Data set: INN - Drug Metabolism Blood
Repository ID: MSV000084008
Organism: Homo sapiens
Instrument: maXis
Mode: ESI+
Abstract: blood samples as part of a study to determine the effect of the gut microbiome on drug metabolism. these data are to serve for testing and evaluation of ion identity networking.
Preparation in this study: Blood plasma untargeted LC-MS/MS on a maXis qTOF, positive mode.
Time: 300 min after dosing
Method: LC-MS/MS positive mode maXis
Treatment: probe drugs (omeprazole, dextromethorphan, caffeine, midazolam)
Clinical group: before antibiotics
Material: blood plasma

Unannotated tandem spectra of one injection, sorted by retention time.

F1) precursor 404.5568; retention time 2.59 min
86.0940 -> 60
110.0714 -> 70
128.1083 -> 26
130.0662 -> 54
159.0930 -> 33
166.0613 -> 33
173.1303 -> 22
175.1188 -> 79
201.1226 -> 23
201.1443 -> 20
234.1286 -> 25
247.1385 -> 19
250.1678 -> 21
251.1499 -> 51
271.1774 -> 24
288.2066 -> 100
304.1530 -> 27
318.1527 -> 28
324.1659 -> 24
397.1823 -> 22
401.2812 -> 34
402.2896 -> 35

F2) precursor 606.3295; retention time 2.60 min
166.0608 -> 19
175.1202 -> 10
198.1313 -> 8
208.1624 -> 9
223.1575 -> 21
224.0072 -> 11
228.1699 -> 9
234.1327 -> 11
251.1499 -> 21
274.0935 -> 11
284.1438 -> 8
336.9504 -> 9
347.1699 -> 10
366.9237 -> 9
454.9448 -> 9
480.5054 -> 14
487.7519 -> 12
518.6028 -> 9
549.7820 -> 20
550.2916 -> 16
604.6111 -> 8
606.3332 -> 100

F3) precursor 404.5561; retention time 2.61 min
86.0945 -> 46
110.0695 -> 37
130.0640 -> 54
158.0886 -> 15
159.0888 -> 16
166.0579 -> 44
174.1346 -> 15
175.1186 -> 49
201.1268 -> 19
206.1313 -> 20
234.1297 -> 39
236.1321 -> 15
248.1150 -> 15
251.1504 -> 100
288.2067 -> 68
296.1520 -> 19
324.1504 -> 16
327.1501 -> 15
340.1802 -> 21
359.2762 -> 17
399.2169 -> 19
401.2942 -> 60

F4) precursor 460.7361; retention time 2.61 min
86.0957 -> 9
133.0866 -> 5
151.1263 -> 6
154.9860 -> 5
166.0861 -> 7
234.1292 -> 5
237.1356 -> 5
254.1635 -> 5
261.1222 -> 6
263.1400 -> 100
264.1366 -> 8
273.1412 -> 5
286.1559 -> 7
324.1642 -> 5
329.6661 -> 12
336.1440 -> 5
350.1686 -> 7
369.1913 -> 8
377.1889 -> 6
379.2027 -> 6
424.2300 -> 5
460.7377 -> 30

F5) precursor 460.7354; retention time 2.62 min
157.1085 -> 3
191.1242 -> 2
209.1362 -> 3
232.0987 -> 2
254.1594 -> 3
263.1396 -> 100
264.1443 -> 9
265.1463 -> 2
320.6578 -> 3
324.2012 -> 2
329.6698 -> 6
350.1859 -> 2
367.2080 -> 2
378.2031 -> 8
424.2319 -> 6
430.8953 -> 2
437.7360 -> 2
451.7272 -> 5
452.2274 -> 4
452.7302 -> 2
460.7405 -> 15

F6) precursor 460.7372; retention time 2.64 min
120.0823 -> 7
136.0754 -> 7
185.0953 -> 6
238.1441 -> 8
239.0914 -> 8
263.1408 -> 100
264.1461 -> 15
282.1005 -> 7
302.0030 -> 10
321.1881 -> 9
332.1704 -> 11
358.1223 -> 9
362.0252 -> 10
372.6592 -> 8
377.1844 -> 7
378.2210 -> 12
392.8672 -> 9
398.2410 -> 7
400.2054 -> 8
403.0803 -> 8
424.2219 -> 7
440.2459 -> 11

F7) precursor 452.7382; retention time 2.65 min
120.0785 -> 10
167.0912 -> 7
171.0820 -> 5
185.0905 -> 13
217.1353 -> 6
222.9895 -> 5
237.1325 -> 7
239.0873 -> 13
245.0330 -> 5
263.1399 -> 100
264.1434 -> 16
274.1529 -> 6
300.1735 -> 5
347.1955 -> 6
350.1752 -> 18
361.1897 -> 12
370.1996 -> 15
408.2277 -> 9
440.2365 -> 7
443.7323 -> 7
444.2403 -> 5
452.7372 -> 16

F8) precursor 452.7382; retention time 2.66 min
120.0820 -> 4
166.0884 -> 2
254.1674 -> 3
263.1401 -> 100
264.1429 -> 9
265.1477 -> 3
312.6666 -> 4
321.6721 -> 5
322.1776 -> 3
350.1735 -> 6
356.7058 -> 2
361.1936 -> 12
361.6979 -> 3
370.1953 -> 15
370.7049 -> 3
380.2422 -> 2
399.2061 -> 3
408.2354 -> 8
435.3318 -> 4
443.7353 -> 8
444.2285 -> 6
452.7384 -> 18

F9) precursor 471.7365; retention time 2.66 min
86.0947 -> 66
110.0684 -> 16
132.1009 -> 100
178.1354 -> 10
261.0602 -> 10
269.8913 -> 9
283.1383 -> 8
296.1550 -> 15
297.0913 -> 10
299.1461 -> 11
316.1342 -> 25
324.1483 -> 26
370.0101 -> 10
374.6615 -> 10
392.1934 -> 9
397.1920 -> 14
397.6908 -> 10
405.2426 -> 11
435.1838 -> 9
448.2214 -> 8
453.1883 -> 16
456.7204 -> 10

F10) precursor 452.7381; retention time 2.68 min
120.0793 -> 5
185.0949 -> 4
209.1652 -> 7
210.1476 -> 5
254.1623 -> 7
263.1024 -> 3
263.1393 -> 100
264.1429 -> 28
265.1430 -> 5
312.6618 -> 3
321.6715 -> 9
326.2808 -> 5
336.2278 -> 5
350.1755 -> 15
361.1950 -> 14
361.6973 -> 5
370.1977 -> 15
370.7011 -> 6
371.2069 -> 6
408.2376 -> 5
435.3347 -> 18
452.7386 -> 23

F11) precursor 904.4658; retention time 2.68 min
134.9995 -> 7
193.1177 -> 8
202.0825 -> 6
216.9244 -> 8
227.0917 -> 9
281.1063 -> 8
283.0576 -> 7
408.2316 -> 7
424.9944 -> 8
514.2120 -> 6
611.7920 -> 7
629.3052 -> 7
633.2563 -> 7
696.8277 -> 6
744.9293 -> 11
822.8109 -> 9
823.4138 -> 7
856.8336 -> 7
856.9649 -> 11
858.4508 -> 9
887.4432 -> 17
904.4739 -> 100

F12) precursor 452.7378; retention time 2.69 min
120.0809 -> 8
210.1468 -> 8
238.1406 -> 6
254.1597 -> 8
255.1624 -> 8
263.1403 -> 100
264.1427 -> 19
265.1437 -> 3
312.6662 -> 8
321.6696 -> 11
322.1729 -> 4
350.1693 -> 11
351.1783 -> 10
356.2020 -> 5
361.1917 -> 14
370.1972 -> 14
370.6979 -> 7
408.2297 -> 4
435.3363 -> 7
443.7227 -> 5
444.2237 -> 5
452.7392 -> 23

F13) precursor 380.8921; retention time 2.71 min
93.0709 -> 4
120.0799 -> 100
121.0834 -> 6
125.0392 -> 4
209.1323 -> 4
218.9974 -> 4
226.1584 -> 9
267.1497 -> 25
268.1514 -> 5
292.9942 -> 5
295.1473 -> 9
295.1765 -> 4
319.2266 -> 4
322.1712 -> 6
334.2238 -> 6
349.9952 -> 4
350.2057 -> 10
350.2314 -> 15
350.7366 -> 4
354.9658 -> 4
374.2296 -> 5
380.8878 -> 11

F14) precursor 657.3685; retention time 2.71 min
235.1943 -> 9
242.1267 -> 12
244.9302 -> 8
259.1105 -> 9
263.1385 -> 8
284.1625 -> 10
324.0752 -> 8
328.7831 -> 8
334.9075 -> 10
345.0616 -> 10
379.6844 -> 11
415.1163 -> 9
467.1940 -> 8
492.2153 -> 9
554.8455 -> 10
577.7150 -> 11
600.7709 -> 10
606.0234 -> 16
626.0969 -> 11
632.8632 -> 9
636.3912 -> 10
657.3674 -> 100

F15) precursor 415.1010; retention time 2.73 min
80.9464 -> 11
157.1369 -> 13
173.0277 -> 13
223.0171 -> 10
236.1109 -> 9
238.0935 -> 9
249.1308 -> 9
274.0308 -> 12
279.0599 -> 9
316.0474 -> 9
319.0447 -> 10
328.2040 -> 9
345.9440 -> 8
369.0963 -> 8
371.9149 -> 11
379.0897 -> 9
381.0095 -> 8
389.0221 -> 11
391.0242 -> 8
397.0815 -> 21
413.2687 -> 9
415.1003 -> 100

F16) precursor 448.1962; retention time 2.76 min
133.0951 -> 7
151.1253 -> 9
202.1351 -> 15
228.1789 -> 11
254.8844 -> 7
263.1370 -> 6
272.1657 -> 41
273.1642 -> 6
276.1470 -> 6
280.0558 -> 6
289.0164 -> 4
290.0385 -> 9
330.9957 -> 6
384.8989 -> 6
385.0440 -> 4
408.2705 -> 10
428.9280 -> 5
448.1995 -> 100

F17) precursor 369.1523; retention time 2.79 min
120.9689 -> 4
170.0256 -> 4
193.0904 -> 3
193.1218 -> 7
198.0682 -> 6
199.0216 -> 18
236.0907 -> 4
241.1355 -> 4
245.9330 -> 4
283.0082 -> 4
292.8466 -> 4
306.9909 -> 2
309.1364 -> 2
354.7155 -> 3
367.2179 -> 6
369.1548 -> 100

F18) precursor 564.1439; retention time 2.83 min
175.0358 -> 11
188.0307 -> 7
211.0620 -> 9
214.0177 -> 21
215.0768 -> 7
216.0992 -> 9
232.0319 -> 14
235.0085 -> 12
342.1020 -> 7
343.8988 -> 8
345.1476 -> 9
363.1002 -> 7
366.0428 -> 7
373.0800 -> 11
386.1314 -> 15
389.0803 -> 20
390.0959 -> 8
407.0917 -> 100
408.0921 -> 17
409.1027 -> 9
431.1234 -> 8
478.0071 -> 11

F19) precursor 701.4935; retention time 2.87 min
204.0894 -> 3
270.9767 -> 5
351.2312 -> 4
394.9374 -> 4
419.1592 -> 3
432.1030 -> 3
445.0269 -> 5
522.9167 -> 3
524.8070 -> 4
526.9937 -> 4
545.7739 -> 4
568.8425 -> 6
596.0338 -> 5
619.9427 -> 4
630.4086 -> 5
631.3468 -> 3
644.0103 -> 68
644.9984 -> 10
650.3433 -> 4
656.0476 -> 4
699.2710 -> 5
701.4937 -> 100

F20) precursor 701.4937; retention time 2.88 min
159.0786 -> 3
209.0702 -> 3
226.9510 -> 3
262.1248 -> 4
290.8018 -> 3
314.8798 -> 3
328.9378 -> 3
391.7458 -> 4
421.9046 -> 4
447.1244 -> 3
449.1919 -> 3
485.1454 -> 3
504.8141 -> 4
546.9837 -> 3
620.8661 -> 3
628.0612 -> 3
631.7520 -> 6
640.1844 -> 4
644.0096 -> 52
645.0208 -> 4
655.2576 -> 6
701.4938 -> 100

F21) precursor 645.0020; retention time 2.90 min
157.0985 -> 44
169.1061 -> 38
309.1207 -> 36
338.2584 -> 50
353.0118 -> 40
387.1770 -> 39
394.8282 -> 44
412.2980 -> 46
417.2128 -> 39
430.2899 -> 45
431.3056 -> 36
466.3131 -> 35
473.9800 -> 37
508.0342 -> 38
516.0879 -> 38
530.0688 -> 35
560.4960 -> 43
574.5831 -> 43
587.2323 -> 100
588.1708 -> 36
601.9980 -> 43
609.8347 -> 37

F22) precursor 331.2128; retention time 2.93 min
80.9457 -> 7
137.0050 -> 6
146.0537 -> 7
149.0761 -> 10
150.0925 -> 7
166.0310 -> 6
168.1033 -> 6
175.1152 -> 8
182.0656 -> 36
191.0377 -> 6
217.0170 -> 7
224.0240 -> 6
270.1116 -> 7
277.0165 -> 8
293.0611 -> 7
297.1579 -> 7
298.1539 -> 6
301.1227 -> 6
312.1086 -> 11
329.1224 -> 9
329.2537 -> 9
331.2089 -> 100

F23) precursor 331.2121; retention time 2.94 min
127.1088 -> 3
149.0686 -> 3
150.0880 -> 10
166.0439 -> 3
170.1232 -> 4
176.1463 -> 3
182.0643 -> 10
223.0116 -> 4
227.0849 -> 3
233.0303 -> 3
251.1101 -> 3
268.9635 -> 3
270.1278 -> 4
270.9980 -> 4
274.0386 -> 3
282.1143 -> 3
286.0098 -> 4
288.2133 -> 4
295.2017 -> 4
300.1124 -> 3
302.2306 -> 4
331.2081 -> 100

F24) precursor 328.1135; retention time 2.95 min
82.0625 -> 4
110.9638 -> 3
134.0592 -> 4
151.0897 -> 3
168.1035 -> 2
184.1062 -> 3
208.9526 -> 2
240.9174 -> 2
248.9916 -> 2
255.1151 -> 5
269.1274 -> 5
278.9672 -> 3
280.1136 -> 2
280.9391 -> 2
281.1174 -> 6
285.0188 -> 3
294.1223 -> 3
295.1303 -> 2
296.1440 -> 3
305.0260 -> 4
314.0870 -> 3
328.1140 -> 100

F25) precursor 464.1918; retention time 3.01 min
112.0742 -> 3
175.0767 -> 3
179.0670 -> 2
203.0708 -> 29
204.0738 -> 6
245.0818 -> 2
288.1607 -> 100
289.1633 -> 16
290.1777 -> 3
464.1946 -> 55

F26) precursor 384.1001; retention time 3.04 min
111.1159 -> 7
132.9907 -> 10
140.0673 -> 7
190.0778 -> 9
195.0578 -> 7
217.0070 -> 7
218.0053 -> 20
296.9730 -> 7
320.1377 -> 10
321.1404 -> 5
331.1650 -> 7
343.0234 -> 6
350.0282 -> 15
382.2653 -> 10
384.0945 -> 100

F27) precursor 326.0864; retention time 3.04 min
209.1569 -> 4
223.0807 -> 2
238.9421 -> 5
246.0227 -> 4
266.0514 -> 4
271.0970 -> 5
290.1108 -> 5
291.1187 -> 9
292.8825 -> 3
299.0739 -> 3
299.2116 -> 4
309.0680 -> 5
326.0880 -> 100

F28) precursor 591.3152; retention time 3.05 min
98.0389 -> 5
164.0740 -> 5
256.1385 -> 6
277.1441 -> 7
289.1869 -> 5
299.1429 -> 6
315.1197 -> 5
342.1592 -> 7
343.1659 -> 72
344.1730 -> 49
345.1776 -> 19
382.8994 -> 8
402.0744 -> 5
418.2191 -> 5
427.0039 -> 7
446.0336 -> 6
446.0840 -> 6
462.1766 -> 6
464.2219 -> 6
470.5561 -> 5
589.3184 -> 8
591.3144 -> 100

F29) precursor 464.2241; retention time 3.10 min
253.1976 -> 8
265.0291 -> 8
287.1272 -> 9
288.1631 -> 33
289.1583 -> 27
290.0852 -> 9
290.1683 -> 9
297.1245 -> 38
302.1689 -> 10
311.1400 -> 10
337.2569 -> 9
338.6826 -> 9
354.8844 -> 8
359.1586 -> 9
368.9300 -> 9
386.1874 -> 10
407.1144 -> 9
428.9757 -> 10
446.2150 -> 11
447.2274 -> 22
458.0131 -> 9
464.2191 -> 100

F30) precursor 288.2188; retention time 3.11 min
85.0280 -> 5
137.0185 -> 8
145.1238 -> 7
153.0020 -> 8
158.0444 -> 6
171.0130 -> 12
212.9389 -> 7
229.0546 -> 8
229.1149 -> 7
229.1447 -> 10
231.1009 -> 6
245.1165 -> 8
286.2206 -> 10
288.2189 -> 100

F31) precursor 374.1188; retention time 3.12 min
135.0652 -> 9
149.0670 -> 24
171.0685 -> 6
195.0903 -> 13
204.9268 -> 5
226.0497 -> 40
228.0343 -> 4
260.9245 -> 8
301.0577 -> 5
333.0419 -> 4
338.9908 -> 7
340.1298 -> 8
341.1378 -> 7
342.1479 -> 7
347.9983 -> 9
348.9890 -> 8
358.2117 -> 13
372.0991 -> 8
374.1156 -> 100

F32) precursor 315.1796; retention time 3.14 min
80.9350 -> 5
193.0250 -> 9
200.8898 -> 6
224.9245 -> 6
228.0292 -> 8
230.8784 -> 7
237.0810 -> 10
245.0579 -> 12
249.1130 -> 5
257.0959 -> 4
269.0460 -> 6
281.1223 -> 6
313.1331 -> 8
313.2275 -> 13
315.1820 -> 100

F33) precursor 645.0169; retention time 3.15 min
198.1203 -> 29
204.0117 -> 29
228.9877 -> 29
252.9269 -> 37
267.0683 -> 45
287.7477 -> 33
299.1558 -> 34
315.0993 -> 31
327.0776 -> 35
330.0757 -> 30
407.0505 -> 37
410.0934 -> 43
413.2483 -> 34
429.1589 -> 37
452.2754 -> 80
453.2990 -> 41
454.2996 -> 34
470.2944 -> 63
490.9576 -> 30
492.1145 -> 43
627.2399 -> 50
645.0148 -> 100

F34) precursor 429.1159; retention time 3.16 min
203.1449 -> 7
208.0917 -> 6
229.0303 -> 5
232.8854 -> 7
248.8808 -> 7
253.0739 -> 14
254.0696 -> 5
263.1352 -> 4
321.1074 -> 7
331.0945 -> 5
348.8234 -> 4
349.0770 -> 6
349.1115 -> 13
361.9877 -> 7
383.0686 -> 5
392.7649 -> 5
393.0819 -> 3
411.1108 -> 51
412.0999 -> 4
412.1217 -> 5
427.2381 -> 5
429.1208 -> 100

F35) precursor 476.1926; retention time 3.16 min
87.0963 -> 8
169.0652 -> 10
173.0609 -> 23
185.0967 -> 11
201.0535 -> 16
300.1622 -> 100
301.1625 -> 36
303.1720 -> 10
303.2001 -> 12
328.1190 -> 15
329.1190 -> 10
331.8146 -> 11
358.8650 -> 10
377.0639 -> 9
404.9847 -> 9
411.0861 -> 12
417.0981 -> 9
423.2762 -> 9
428.0561 -> 10
441.4900 -> 17
474.2645 -> 9
476.1927 -> 75

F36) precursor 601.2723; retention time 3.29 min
142.9364 -> 6
185.8600 -> 6
215.1807 -> 7
269.1825 -> 8
271.1444 -> 14
272.1492 -> 11
284.1144 -> 9
285.1251 -> 9
299.1424 -> 100
300.1486 -> 21
303.1396 -> 19
305.0728 -> 7
369.0515 -> 11
422.6598 -> 7
446.0764 -> 7
473.0494 -> 11
496.8587 -> 10
533.3781 -> 7
540.8846 -> 7
555.0072 -> 9
557.9566 -> 9
576.8157 -> 8

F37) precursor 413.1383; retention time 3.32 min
90.0507 -> 7
142.9396 -> 100
144.9173 -> 5
197.1369 -> 12
240.1345 -> 8
249.0654 -> 5
267.0659 -> 6
295.0946 -> 7
300.1233 -> 5
313.1483 -> 15
320.0573 -> 6
331.2287 -> 6
332.0712 -> 9
332.8259 -> 6
351.1313 -> 7
363.6647 -> 9
371.2085 -> 6
372.2032 -> 4
381.2036 -> 6
395.1885 -> 4

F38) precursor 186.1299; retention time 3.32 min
75.0177 -> 14
99.0613 -> 11
103.0455 -> 9
107.0482 -> 5
127.0920 -> 28
145.1047 -> 25
146.1021 -> 16
163.1154 -> 100
165.1124 -> 9
180.0192 -> 10
181.1045 -> 9
181.1274 -> 8
186.1284 -> 14

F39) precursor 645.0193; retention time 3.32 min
157.1022 -> 56
198.8968 -> 60
244.1028 -> 65
272.2044 -> 73
274.8684 -> 100
295.2259 -> 94
316.1465 -> 65
340.7932 -> 73
346.0161 -> 87
349.7146 -> 58
370.7840 -> 69
375.2141 -> 54
415.3344 -> 75
430.2943 -> 65
432.9099 -> 73
449.0321 -> 92
452.9942 -> 92
466.8062 -> 79
481.0231 -> 56
599.2440 -> 67
603.1221 -> 79
603.2482 -> 67

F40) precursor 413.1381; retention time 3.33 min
142.9370 -> 100
160.9473 -> 19
180.1401 -> 10
201.1629 -> 8
224.1217 -> 7
227.1355 -> 11
297.0221 -> 6
310.0271 -> 9
316.0996 -> 10
333.1712 -> 7
337.0233 -> 12
337.0926 -> 5
348.0278 -> 10
355.0281 -> 7
361.2889 -> 5
375.0041 -> 5
391.0638 -> 8
394.2892 -> 6
413.1412 -> 29

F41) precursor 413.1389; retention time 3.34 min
134.1058 -> 5
142.9385 -> 100
147.0844 -> 4
154.9987 -> 5
157.1044 -> 5
203.1860 -> 5
217.0022 -> 5
250.1412 -> 5
254.1972 -> 9
264.8169 -> 5
274.1133 -> 5
294.9592 -> 5
297.0596 -> 8
309.1408 -> 4
324.8102 -> 3
332.8996 -> 6
340.6753 -> 7
346.2384 -> 4
352.8397 -> 7
365.0445 -> 4
366.9986 -> 5
411.2008 -> 5

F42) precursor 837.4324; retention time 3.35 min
101.0692 -> 13
112.1029 -> 11
187.1460 -> 19
214.1669 -> 12
215.1354 -> 19
245.1283 -> 12
254.1611 -> 14
273.1761 -> 13
328.2234 -> 24
329.2307 -> 14
343.2105 -> 100
344.2041 -> 27
403.2438 -> 12
427.2911 -> 31
458.2829 -> 13
467.2267 -> 19
477.2628 -> 12
597.3153 -> 11
651.2473 -> 13
746.5797 -> 11
795.0046 -> 11
795.4149 -> 13

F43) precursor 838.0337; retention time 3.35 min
185.1606 -> 12
187.1476 -> 14
215.1403 -> 45
240.0925 -> 10
272.1765 -> 13
277.1194 -> 21
328.2249 -> 34
329.2238 -> 18
343.2093 -> 100
344.2126 -> 12
427.2987 -> 23
447.3020 -> 10
453.2234 -> 11
491.2599 -> 11
522.2797 -> 10
644.0109 -> 10
693.3495 -> 12
715.6755 -> 11
749.3966 -> 12
793.0710 -> 10
836.2515 -> 11
838.0450 -> 22

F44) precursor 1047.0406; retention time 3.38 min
185.1003 -> 7
204.0934 -> 9
215.1393 -> 16
240.0980 -> 11
249.1243 -> 7
272.1692 -> 13
274.1003 -> 7
314.2047 -> 8
328.2196 -> 7
343.2106 -> 100
344.2059 -> 11
376.1843 -> 9
458.2428 -> 7
605.2803 -> 7
610.3439 -> 7
682.8541 -> 7
686.0461 -> 7
855.4140 -> 9
916.9177 -> 8
982.1099 -> 14
1044.5416 -> 9
1047.0498 -> 8

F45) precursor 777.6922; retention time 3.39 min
238.1431 -> 7
246.1396 -> 7
339.1660 -> 7
350.9574 -> 9
361.9587 -> 6
479.1872 -> 6
559.5222 -> 6
586.7641 -> 6
604.7821 -> 22
633.7654 -> 20
717.0991 -> 6
718.6661 -> 7
723.3079 -> 6
731.6857 -> 100
732.6895 -> 21
733.6910 -> 6
755.0533 -> 6
755.3380 -> 6
760.6761 -> 9
774.8887 -> 6
775.2526 -> 7
777.6995 -> 51

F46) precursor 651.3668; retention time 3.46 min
183.0341 -> 8
239.8789 -> 8
274.3427 -> 7
295.1717 -> 9
310.8402 -> 7
355.1378 -> 9
401.1992 -> 8
424.0818 -> 11
453.0900 -> 7
472.2993 -> 20
475.3406 -> 47
476.3380 -> 15
477.3341 -> 16
615.1636 -> 10
618.1974 -> 8
634.2930 -> 7
647.7124 -> 8
648.3211 -> 14
648.4395 -> 16
649.2471 -> 8
649.3472 -> 16
651.3718 -> 100

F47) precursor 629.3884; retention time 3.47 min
198.8591 -> 17
215.1823 -> 15
252.1816 -> 16
308.2530 -> 17
339.2670 -> 17
363.3013 -> 30
364.3118 -> 22
379.2985 -> 23
381.3134 -> 100
382.3139 -> 30
399.3293 -> 82
400.3241 -> 36
414.2943 -> 54
417.3381 -> 74
418.3314 -> 16
432.3088 -> 68
435.3417 -> 17
451.3299 -> 18
539.3307 -> 24
557.3423 -> 38
576.3688 -> 20
593.3665 -> 23

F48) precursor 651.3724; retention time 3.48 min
284.8557 -> 10
286.9171 -> 12
295.1259 -> 15
299.1071 -> 12
395.0401 -> 10
421.2070 -> 12
421.3415 -> 11
439.3589 -> 14
445.1299 -> 11
449.1436 -> 10
468.8910 -> 12
472.2985 -> 31
473.3200 -> 10
475.2891 -> 10
475.3409 -> 78
476.3340 -> 21
536.1338 -> 10
573.2285 -> 10
576.6981 -> 10
622.0379 -> 14
648.3629 -> 22
651.3721 -> 100

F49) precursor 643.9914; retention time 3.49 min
129.1010 -> 56
133.1021 -> 41
149.0176 -> 39
197.1349 -> 52
241.1392 -> 46
283.2480 -> 43
314.8542 -> 35
325.1513 -> 37
365.3307 -> 38
398.9607 -> 35
413.2683 -> 37
449.0761 -> 37
461.0116 -> 35
465.3268 -> 35
467.1390 -> 38
496.0612 -> 35
593.3508 -> 57
609.2233 -> 35
620.9982 -> 41
621.3230 -> 48
640.8833 -> 37
642.3909 -> 100

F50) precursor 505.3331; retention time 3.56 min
99.9847 -> 14
130.0624 -> 10
151.1109 -> 7
160.9795 -> 11
231.1441 -> 6
239.1863 -> 11
293.2855 -> 11
364.2384 -> 5
402.8919 -> 14
410.9112 -> 8
426.1792 -> 7
459.2076 -> 13
464.9521 -> 7
469.3297 -> 8
484.2913 -> 6
500.4426 -> 8
505.3362 -> 100

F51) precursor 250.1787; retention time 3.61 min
115.0222 -> 4
125.0892 -> 5
155.9227 -> 5
155.9716 -> 7
172.0867 -> 4
176.0799 -> 4
191.1286 -> 4
193.0377 -> 6
239.2732 -> 7
250.1798 -> 100

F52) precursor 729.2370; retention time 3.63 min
269.0507 -> 5
275.0650 -> 4
287.0599 -> 5
305.0688 -> 2
323.0816 -> 5
499.1441 -> 30
500.1480 -> 7
501.1485 -> 2
517.1544 -> 100
518.1559 -> 32
519.1577 -> 5
521.1483 -> 2

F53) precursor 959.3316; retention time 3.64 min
269.0486 -> 4
287.0610 -> 2
323.0817 -> 2
499.1433 -> 41
500.1472 -> 11
501.1465 -> 2
517.1536 -> 100
518.1575 -> 31
519.1589 -> 5
729.2366 -> 12
730.2438 -> 6

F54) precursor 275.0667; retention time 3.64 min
196.1368 -> 1
204.8370 -> 1
216.0549 -> 1
230.9621 -> 1
275.0668 -> 100

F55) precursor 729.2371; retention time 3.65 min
269.0488 -> 6
275.0623 -> 2
287.0607 -> 4
305.0727 -> 4
323.0825 -> 6
499.1422 -> 31
500.1480 -> 12
501.1454 -> 2
517.1526 -> 100
518.1562 -> 32
519.1581 -> 8

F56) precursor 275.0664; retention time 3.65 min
88.1231 -> 1
109.1047 -> 2
121.0660 -> 2
125.0635 -> 2
193.0907 -> 3
217.7768 -> 2
225.0756 -> 3
239.2418 -> 3
256.2615 -> 6
264.9991 -> 1
273.2151 -> 2
275.0664 -> 100

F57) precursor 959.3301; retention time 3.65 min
269.0489 -> 3
499.1452 -> 39
500.1458 -> 11
501.1538 -> 2
517.1545 -> 100
518.1566 -> 33
519.1588 -> 5
729.2372 -> 16
730.2407 -> 7
731.2422 -> 2

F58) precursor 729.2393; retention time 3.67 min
241.0571 -> 2
269.0512 -> 3
287.0633 -> 6
305.0722 -> 4
323.0803 -> 2
499.1434 -> 25
500.1441 -> 11
517.1531 -> 100
518.1606 -> 25
519.1576 -> 7
629.1542 -> 2

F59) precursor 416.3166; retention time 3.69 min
76.0369 -> 28
77.0405 -> 7
149.1347 -> 11
164.1539 -> 7
164.9312 -> 7
175.1491 -> 9
179.1379 -> 8
192.0833 -> 9
213.1664 -> 11
216.1867 -> 8
225.1667 -> 17
229.1929 -> 13
241.1903 -> 8
247.1975 -> 8
295.9540 -> 9
323.2411 -> 7
323.2758 -> 24
341.2245 -> 7
341.2850 -> 15
364.7974 -> 7
383.3111 -> 7
416.3188 -> 100

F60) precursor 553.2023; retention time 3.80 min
181.0074 -> 10
221.0016 -> 13
290.1310 -> 9
331.0059 -> 14
332.1662 -> 13
353.1321 -> 8
371.1757 -> 17
377.1730 -> 97
378.1749 -> 12
381.8104 -> 10
382.7906 -> 9
383.2855 -> 11
394.9666 -> 10
470.1778 -> 9
487.1915 -> 10
494.2850 -> 21
502.0867 -> 9
507.2041 -> 32
515.3335 -> 10
517.3334 -> 13
551.3079 -> 17
553.2054 -> 100

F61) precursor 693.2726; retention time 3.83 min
119.0064 -> 5
135.0065 -> 7
181.0838 -> 5
225.1503 -> 5
279.2141 -> 5
300.0497 -> 5
310.1983 -> 7
355.1934 -> 11
361.0738 -> 92
362.0749 -> 23
485.2189 -> 5
501.0838 -> 5
531.2127 -> 8
532.2370 -> 7
562.9907 -> 5
565.7500 -> 5
622.0671 -> 6
641.6860 -> 5
653.3516 -> 6
675.2437 -> 5
690.9083 -> 6
693.2783 -> 100

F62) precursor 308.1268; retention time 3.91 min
84.9589 -> 2
149.0940 -> 4
195.0241 -> 3
221.0408 -> 2
237.1524 -> 3
240.0549 -> 4
248.9137 -> 4
252.2004 -> 4
306.1872 -> 8
308.1291 -> 100

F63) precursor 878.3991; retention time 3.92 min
195.1418 -> 2
291.0762 -> 2
295.8544 -> 2
307.7670 -> 4
308.1270 -> 100
309.1320 -> 12
310.1353 -> 2
326.1387 -> 14
593.2599 -> 23
594.1016 -> 2
594.2717 -> 14
803.6284 -> 3
826.9543 -> 2
